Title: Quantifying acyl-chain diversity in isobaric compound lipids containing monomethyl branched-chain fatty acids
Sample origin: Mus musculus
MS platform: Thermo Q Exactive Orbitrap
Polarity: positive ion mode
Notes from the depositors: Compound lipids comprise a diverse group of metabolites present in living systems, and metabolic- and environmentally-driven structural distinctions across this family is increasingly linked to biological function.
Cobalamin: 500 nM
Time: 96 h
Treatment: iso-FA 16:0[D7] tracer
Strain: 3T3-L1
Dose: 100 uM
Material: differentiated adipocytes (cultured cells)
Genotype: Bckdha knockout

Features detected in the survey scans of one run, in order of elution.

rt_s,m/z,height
161,657.4562,1.7e6
161,706.4935,1.7e6
161,647.1170,1.7e6
161,661.9612,1.7e6
161,617.1805,1.7e6
161,851.2508,1.6e6
161,613.4281,1.6e6
161,860.5910,1.6e6
161,653.7044,1.6e6
161,565.8958,1.5e6
161,617.9344,1.5e6
161,764.0285,1.5e6
161,756.5204,1.5e6
161,808.5602,1.5e6
161,989.6838,1.5e6
161,639.1935,1.4e6
161,650.2002,1.4e6
161,661.7922,1.4e6
161,620.9324,1.4e6
161,584.4080,1.4e6
161,593.0791,1.4e6
161,837.0766,1.4e6
161,588.1600,1.4e6
161,642.6976,1.4e6
161,631.9384,1.4e6
161,598.9188,1.4e6
161,591.6637,1.4e6
161,859.0899,1.3e6
161,530.3712,1.3e6
161,646.2005,1.3e6
161,616.9297,1.3e6
161,588.9144,1.3e6
161,888.1139,1.3e6
161,628.1874,1.2e6
161,602.6700,1.2e6
161,587.9096,1.2e6
161,578.4038,1.2e6
161,750.5191,1.1e6
161,632.1878,1.1e6
161,983.1750,1.1e6
161,701.4833,1.1e6
161,549.0528,1.1e6
161,679.4693,1.0e6
162,894.6162,3.6e6
162,753.1889,3.4e6
162,757.8602,3.4e6
162,772.5356,3.3e6
162,787.2120,3.2e6
162,697.4878,3.0e6
162,777.8714,2.7e6
162,595.4194,2.6e6
162,806.8924,2.6e6
162,974.6719,2.5e6
162,821.8998,2.4e6
162,822.0713,2.4e6
162,945.6508,2.4e6
162,770.5357,2.3e6
162,872.6036,2.3e6
162,544.3864,2.2e6
162,866.0979,2.2e6
162,791.8830,2.1e6
162,720.0030,2.1e6
162,916.6367,2.1e6
162,996.6874,2.1e6
162,843.5888,2.1e6
162,793.0491,2.0e6
162,967.6683,2.0e6
162,840.9151,1.9e6
162,821.2342,1.9e6
162,606.1737,1.8e6
162,569.3999,1.8e6
162,568.3993,1.7e6
162,811.2304,1.7e6
162,414.3052,1.6e6
162,865.2612,1.6e6
162,646.9549,1.6e6
162,553.7241,1.6e6
162,1011.6966,1.6e6
162,855.5902,1.5e6
162,960.6646,1.5e6
162,835.9098,1.5e6
162,569.6501,1.5e6
162,591.4141,1.5e6
162,620.6841,1.5e6
162,870.2654,1.5e6
162,875.2671,1.5e6
162,825.9058,1.4e6
162,1018.7030,1.4e6
162,605.9240,1.3e6
162,889.9432,1.3e6
162,576.9046,1.3e6
162,1040.7186,1.3e6
162,1069.7339,1.2e6
162,1062.7302,1.2e6
162,1084.7462,1.1e6
162,675.7179,1.1e6
162,1091.7496,1.1e6
162,547.3869,1.1e6
162,649.4548,1.0e6
162,728.5091,3.7e6
